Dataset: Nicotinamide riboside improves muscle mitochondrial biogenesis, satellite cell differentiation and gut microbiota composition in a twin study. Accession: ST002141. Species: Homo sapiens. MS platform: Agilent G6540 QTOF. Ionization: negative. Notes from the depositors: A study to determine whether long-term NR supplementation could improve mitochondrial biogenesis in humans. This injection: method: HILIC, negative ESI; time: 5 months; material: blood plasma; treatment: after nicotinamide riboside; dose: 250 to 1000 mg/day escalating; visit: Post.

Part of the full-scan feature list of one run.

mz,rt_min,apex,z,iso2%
635.126,0.43,5.6e3,-,-
705.129,0.43,4.9e3,-,-
244.990,0.43,2.7e3,-,-
509.117,0.44,1.5e4,-,-
551.127,0.44,1.2e4,-,-
681.000,0.44,2.3e3,-,-
342.986,0.45,2.9e3,-,-
366.988,0.45,2.6e3,-,-
258.998,0.46,2.5e3,-,-
724.999,0.47,1.9e3,-,-
455.000,0.48,2.3e3,-,-
431.184,0.49,3.7e3,-,-
686.998,0.50,2.0e3,-,-
291.000,0.50,2.0e3,-,-
612.998,0.51,1.9e3,-,-
368.989,0.52,2.8e3,-,-
426.987,0.54,2.8e3,-,-
386.990,0.55,3.2e3,-,-
584.998,0.56,2.3e3,-,-
394.990,0.56,2.3e3,-,-
537.000,0.62,2.1e3,-,-
332.998,0.63,2.1e3,-,-
342.988,0.64,2.5e3,-,-
344.989,0.64,2.4e3,-,-
680.998,0.64,2.1e3,-,-
336.989,0.65,2.4e3,-,-
727.000,0.66,2.0e3,-,-
302.990,0.68,2.1e3,-,-
424.990,0.69,2.8e3,-,-
668.999,0.71,2.1e3,-,-
259.000,0.71,2.0e3,-,-
330.989,0.73,2.0e3,-,-
690.998,0.73,1.9e3,-,-
678.999,0.73,1.9e3,-,-
316.989,0.74,2.3e3,-,-
292.988,0.75,1.9e3,-,-
336.990,0.82,2.2e3,-,-
401.077,0.83,8.8e3,1,-
429.073,0.86,7.6e3,1,-
392.986,0.88,2.1e3,-,-
240.989,0.89,2.5e3,-,-
701.000,0.93,1.9e3,-,-
568.998,0.95,2.2e3,-,-
310.036,1.03,2.5e3,-,-
426.987,1.03,2.3e3,-,-
256.988,1.04,2.0e3,-,-
352.986,1.07,1.9e3,-,-
368.988,1.08,2.6e3,-,-
342.990,1.14,2.1e3,-,-
660.998,1.21,1.9e3,-,-
244.988,1.26,2.6e3,-,-
392.987,1.28,2.4e3,-,-
787.000,1.34,1.9e3,-,-
352.989,1.41,2.0e3,-,-
256.987,1.42,2.0e3,-,-
618.999,1.42,1.9e3,-,-
258.999,1.42,1.9e3,-,-
406.989,1.43,1.9e3,-,-
342.989,1.44,2.0e3,-,-
336.990,1.44,1.9e3,-,-
426.989,1.56,2.1e3,-,-
256.985,1.63,2.0e3,-,-
352.990,1.78,2.1e3,-,-
344.986,1.94,2.4e3,-,-
378.998,1.94,2.0e3,-,-
306.998,1.95,2.2e3,-,-
668.998,1.99,2.0e3,-,-
336.989,2.10,2.0e3,-,-
340.998,2.14,2.1e3,-,-
342.987,2.15,1.9e3,-,-
316.988,2.16,2.1e3,-,-
476.990,2.19,1.9e3,-,-
386.989,2.22,2.0e3,-,-
646.998,2.26,2.0e3,-,-
694.998,2.28,2.0e3,-,-
342.988,2.29,2.2e3,-,-
368.989,2.37,2.4e3,-,-
386.990,2.48,2.0e3,-,-
450.990,2.50,2.4e3,-,-
256.987,2.61,2.0e3,-,-
386.987,2.63,1.9e3,-,-
302.989,2.64,1.9e3,-,-
336.989,2.67,1.9e3,-,-
318.986,2.69,2.4e3,-,-
418.990,2.73,2.1e3,-,-
342.988,2.76,1.9e3,-,-
426.989,2.81,2.2e3,-,-
462.986,2.81,2.0e3,-,-
244.988,2.84,2.4e3,-,-
292.988,2.84,2.1e3,-,-
286.978,2.85,2.0e3,-,-
280.986,2.86,1.9e3,-,-
424.990,2.97,2.1e3,-,-
316.989,3.05,2.3e3,-,-
318.986,3.07,2.6e3,-,-
294.985,3.11,2.6e3,-,-
342.988,3.17,2.0e3,-,-
344.986,3.19,2.4e3,-,-
368.986,3.22,2.2e3,-,-
244.988,3.23,2.4e3,-,-
